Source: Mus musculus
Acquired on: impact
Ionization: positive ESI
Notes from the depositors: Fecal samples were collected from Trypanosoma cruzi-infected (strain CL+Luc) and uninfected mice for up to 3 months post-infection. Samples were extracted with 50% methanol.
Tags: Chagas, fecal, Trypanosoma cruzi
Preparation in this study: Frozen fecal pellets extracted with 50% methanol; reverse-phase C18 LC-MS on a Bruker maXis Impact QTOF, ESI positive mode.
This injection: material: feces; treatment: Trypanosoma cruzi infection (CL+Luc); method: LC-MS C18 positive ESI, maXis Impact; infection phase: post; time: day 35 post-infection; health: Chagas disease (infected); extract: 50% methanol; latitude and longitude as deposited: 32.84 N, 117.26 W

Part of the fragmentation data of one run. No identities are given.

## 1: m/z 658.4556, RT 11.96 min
DOMINANT (above 25% of base peak):
656.693 656.442 656.191 655.940
INTERMEDIATE (5-25%):
656.951 583.389 554.373 540.360 525.855 525.351 511.846 497.320 475.316 467.311 454.294 453.294 447.296 439.275 438.292 417.260 388.246 99.084

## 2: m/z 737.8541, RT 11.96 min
DOMINANT (above 25% of base peak):
679.464 621.420 583.394 563.379 554.373 525.354 505.336 496.334 467.811 467.313 447.295 438.794 438.291 409.270 389.254 380.249 313.201 233.178 186.129 175.137 157.126 117.095

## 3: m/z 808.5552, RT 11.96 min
DOMINANT (above 25% of base peak):
808.557
INTERMEDIATE (5-25%):
759.856 117.095
MINOR (below 5%):
795.544 759.523 745.179 744.850 679.460 620.411 533.351 525.351 505.338 504.333 496.336 475.311 467.309 447.296 446.288 438.292 417.265 409.272 157.126

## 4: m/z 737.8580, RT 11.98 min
DOMINANT (above 25% of base peak):
679.462 621.423 583.399 563.379 554.377 525.858 525.356 505.338 496.836 496.336 467.814 467.313 447.297 438.794 438.293 409.271 389.253 380.251 233.180 186.129 175.137 117.096

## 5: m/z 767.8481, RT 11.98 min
DOMINANT (above 25% of base peak):
764.867 764.530 745.855 745.520 745.185 744.850
INTERMEDIATE (5-25%):
765.528 765.194 764.197 746.188
MINOR (below 5%):
765.863 765.766 765.022 746.521 745.096 737.506 482.315 467.314 431.286 226.956 175.137 117.095

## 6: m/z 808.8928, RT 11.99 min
DOMINANT (above 25% of base peak):
808.894
INTERMEDIATE (5-25%):
795.547 759.858 745.184 562.373 475.310 446.292 438.292 175.137 157.128
MINOR (below 5%):
760.195 620.420 591.897 563.381 525.356 505.338 496.338 467.316 447.296 417.268 388.246 117.096

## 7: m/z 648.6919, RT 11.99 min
DOMINANT (above 25% of base peak):
648.691 645.439 645.191
INTERMEDIATE (5-25%):
646.936 646.435 646.189 645.935 645.690 644.933 525.355 438.292
MINOR (below 5%):
634.176 621.418 518.348 504.330 482.322 431.283 409.273 389.246 361.219 226.955 117.096

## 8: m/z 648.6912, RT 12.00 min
DOMINANT (above 25% of base peak):
648.690 645.184
INTERMEDIATE (5-25%):
646.434 645.931 645.686 645.437 533.352 518.848 496.333 467.307
MINOR (below 5%):
646.928 646.198 634.430 583.396 554.873 511.335 453.299 447.294 438.796 431.285 409.270 115.080

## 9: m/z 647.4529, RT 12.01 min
DOMINANT (above 25% of base peak):
645.687 645.437 645.185 644.932
INTERMEDIATE (5-25%):
645.931 634.181 607.402 554.370 525.863 525.356 511.339 496.840 496.330 467.820 467.312 460.308 453.297 447.299 438.284 424.280 395.258 380.253

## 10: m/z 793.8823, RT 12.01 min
DOMINANT (above 25% of base peak):
793.882
INTERMEDIATE (5-25%):
745.517 745.182 744.848 482.316 453.296
MINOR (below 5%):
767.513 745.853 540.858 540.360 525.354 511.337 496.836 496.335 467.312 447.293 438.291 424.279 419.264 117.095 115.080 99.084

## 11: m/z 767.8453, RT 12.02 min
DOMINANT (above 25% of base peak):
764.864 764.530 764.194 745.851 745.516 745.182 744.848
INTERMEDIATE (5-25%):
765.529 765.200 746.184 226.956
MINOR (below 5%):
766.032 765.861 765.764 765.269 765.018 746.520 729.501 729.235 431.282 409.267 117.093

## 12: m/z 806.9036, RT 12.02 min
DOMINANT (above 25% of base peak):
795.547 760.191 759.856 737.501 679.463 621.418 591.392 562.373 525.354 505.340 504.329 496.332 475.311 467.312 447.294 446.289 417.268 233.179 175.138 157.125 117.095 99.084

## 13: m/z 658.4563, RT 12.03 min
DOMINANT (above 25% of base peak):
656.947 656.693 656.441 656.189 655.941 554.876 541.348 525.352 496.331 483.307 467.310 460.306 453.296 438.292 425.269 417.266 410.268 402.263 389.251 380.249 175.136 117.095

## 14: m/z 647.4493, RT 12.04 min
DOMINANT (above 25% of base peak):
645.684 645.435 645.184 644.936
INTERMEDIATE (5-25%):
645.935 583.392 576.388 554.367 548.360 540.349 525.349 496.835 496.330 467.307 446.285 438.797 431.278 417.261 409.267 403.249 402.256 175.136

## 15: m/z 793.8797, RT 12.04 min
DOMINANT (above 25% of base peak):
793.879
INTERMEDIATE (5-25%):
745.514 745.178 744.844 511.335 453.295 438.289
MINOR (below 5%):
679.460 621.419 540.355 496.330 482.317 467.312 447.297 424.274 419.259 409.269 389.253 380.248 366.232 175.137 117.095

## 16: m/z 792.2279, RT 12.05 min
DOMINANT (above 25% of base peak):
789.542 789.207 788.875 745.849 745.513 745.180 744.846 737.504 709.475 679.456 540.356 525.350 511.338 496.335 482.318 467.311 453.294 438.289 409.271 175.137 157.126 117.094

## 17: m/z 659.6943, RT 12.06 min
DOMINANT (above 25% of base peak):
659.694
INTERMEDIATE (5-25%):
496.330 431.283
MINOR (below 5%):
656.436 605.409 554.377 547.367 541.349 525.352 512.326 511.336 482.319 467.310 461.293 460.302 439.279 438.292 409.270 402.259 380.247 175.136 117.095

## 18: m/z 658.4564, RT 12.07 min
DOMINANT (above 25% of base peak):
656.442 656.196 655.936 583.900 569.374 563.378 554.374 525.355 518.343 496.327 489.321 482.313 467.308 438.292 433.276 425.269 409.269 389.256 175.138 157.127 117.095 99.085

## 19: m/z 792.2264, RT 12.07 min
DOMINANT (above 25% of base peak):
789.208 767.509 745.516 745.181 744.844 737.504 679.463 569.375 563.376 540.357 511.340 496.333 482.314 467.308 453.294 447.295 438.791 438.290 424.275 175.137 117.095 99.084

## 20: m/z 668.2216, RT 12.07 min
DOMINANT (above 25% of base peak):
666.706 666.458 666.206 665.955 649.191 648.938 648.684 621.410 583.394 563.370 554.379 525.853 525.349 496.830 496.331 467.309 447.286 438.288 409.267 380.242 226.957 117.096

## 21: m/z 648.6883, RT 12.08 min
DOMINANT (above 25% of base peak):
648.687
INTERMEDIATE (5-25%):
645.432 645.191
MINOR (below 5%):
646.931 645.684 583.892 583.395 547.365 525.349 496.332 489.322 467.313 461.290 460.304 447.293 438.288 432.271 431.279 424.277 409.272 233.176 117.095

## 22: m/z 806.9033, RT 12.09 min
DOMINANT (above 25% of base peak):
795.543 744.848 737.499 679.463 637.416 621.418 591.390 562.366 554.377 533.353 525.354 505.335 504.327 475.310 467.311 447.295 446.288 417.260 409.268 175.137 157.126 117.095

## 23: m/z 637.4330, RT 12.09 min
DOMINANT (above 25% of base peak):
637.432 634.428 634.174 633.926
INTERMEDIATE (5-25%):
634.930 634.679 583.393 554.375 525.351 497.323 467.814 467.313 438.289 409.772 409.270 380.244 233.175 226.954 158.967
MINOR (below 5%):
621.418 496.332 438.796

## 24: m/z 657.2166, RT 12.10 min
DOMINANT (above 25% of base peak):
653.404 583.389 570.368 554.371 525.853 525.355 518.347 512.330 496.831 496.328 489.320 483.312 467.308 454.284 447.294 438.287 431.281 409.270 402.262 380.248 175.136 133.090

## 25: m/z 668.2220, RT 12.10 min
DOMINANT (above 25% of base peak):
666.705 666.456 666.205 665.957 648.938 648.687 621.409 563.366 554.373 525.352 505.332 496.331 467.308 447.291 438.288 409.271 389.248 380.248 351.224 349.184 226.954 117.094

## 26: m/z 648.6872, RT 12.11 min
DOMINANT (above 25% of base peak):
648.688
INTERMEDIATE (5-25%):
554.376 525.855 525.351 496.336 438.290 409.270
MINOR (below 5%):
645.685 645.189 583.395 548.355 519.336 511.334 489.320 467.311 447.300 431.281 402.260 389.249 380.251 175.136 117.095

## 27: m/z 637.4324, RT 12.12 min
DOMINANT (above 25% of base peak):
637.431 634.425 634.178
INTERMEDIATE (5-25%):
634.674 633.926 583.394 554.369 525.353 511.336 496.330 468.308 467.310 447.294 438.788 438.292 409.271 389.254 380.250 226.955 158.969 117.095 90.982

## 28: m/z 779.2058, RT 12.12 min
DOMINANT (above 25% of base peak):
779.205
INTERMEDIATE (5-25%):
759.857 759.522 679.463 525.355 518.344 489.324 467.309 460.304 438.289 431.282 409.269 175.136 117.095
MINOR (below 5%):
737.505 576.388 563.373 554.372 547.366 496.333 447.296 186.128

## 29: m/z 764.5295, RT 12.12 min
DOMINANT (above 25% of base peak):
764.529 745.513 745.181 744.847
INTERMEDIATE (5-25%):
761.199 760.860 745.852 737.505 679.462 554.378 525.352 505.336 496.835 496.332 467.813 467.311 447.294 438.289 409.270 380.251 175.137 117.096

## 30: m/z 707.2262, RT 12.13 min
DOMINANT (above 25% of base peak):
707.227
INTERMEDIATE (5-25%):
704.463 704.221 703.978 703.720 670.449 584.388 562.873 554.377 548.859 533.354 526.341 525.855 525.347 461.294 446.287 438.289 432.272 233.178 175.137 133.089 117.096

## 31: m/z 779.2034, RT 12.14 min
DOMINANT (above 25% of base peak):
779.205
INTERMEDIATE (5-25%):
759.855 518.346 496.332 489.322 467.313 447.291 438.290 431.282 402.265 175.137 117.095
MINOR (below 5%):
760.189 723.489 679.468 547.363 525.356 505.336 460.302 433.281 409.270 99.084

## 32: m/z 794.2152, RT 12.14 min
DOMINANT (above 25% of base peak):
794.215
INTERMEDIATE (5-25%):
745.515 745.181 744.847 525.356 511.336 505.335 496.331 482.316 467.311 453.296 438.292 424.275 409.269 395.255 175.136 117.095
MINOR (below 5%):
569.378 540.359 482.817 419.265 99.084

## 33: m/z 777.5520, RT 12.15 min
DOMINANT (above 25% of base peak):
774.863 774.535 774.198 737.498 665.440 621.417 563.376 525.353 518.347 505.338 489.323 467.309 460.302 447.292 438.292 433.278 431.285 409.269 402.261 186.128 175.137 117.095

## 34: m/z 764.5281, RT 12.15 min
DOMINANT (above 25% of base peak):
764.528 745.180 744.846
INTERMEDIATE (5-25%):
760.857 745.849 745.519 737.506 679.460 621.420 554.374 525.354 505.333 496.833 496.334 467.314 447.295 438.794 438.290 409.270 389.254 380.246 117.095

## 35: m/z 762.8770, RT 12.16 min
DOMINANT (above 25% of base peak):
760.524 760.193 759.857 759.523
INTERMEDIATE (5-25%):
760.861 745.515 745.182 744.846 737.503 679.457 621.419 554.375 525.354 505.336 496.331 467.311 447.294 438.289 409.272 389.254 175.137 117.095

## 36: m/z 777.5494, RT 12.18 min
DOMINANT (above 25% of base peak):
774.866 774.532 774.197 737.497 679.457 563.378 547.364 525.349 518.344 496.334 489.322 467.310 460.303 447.292 438.288 433.278 431.283 409.269 402.260 175.135 157.126 117.095

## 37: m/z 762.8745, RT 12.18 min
DOMINANT (above 25% of base peak):
760.524 760.191 759.856 759.522 745.181
INTERMEDIATE (5-25%):
760.856 745.848 745.512 744.846 737.502 679.462 563.375 554.370 525.352 505.334 496.328 467.815 467.310 447.294 438.289 409.268 117.094

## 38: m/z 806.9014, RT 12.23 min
DOMINANT (above 25% of base peak):
795.549 764.864 679.467 554.868 533.359 504.333 467.808 463.294 447.299 446.285 438.791 438.292 424.276 405.248 388.747 388.245 186.128 175.136 157.127 117.094 115.081 99.086
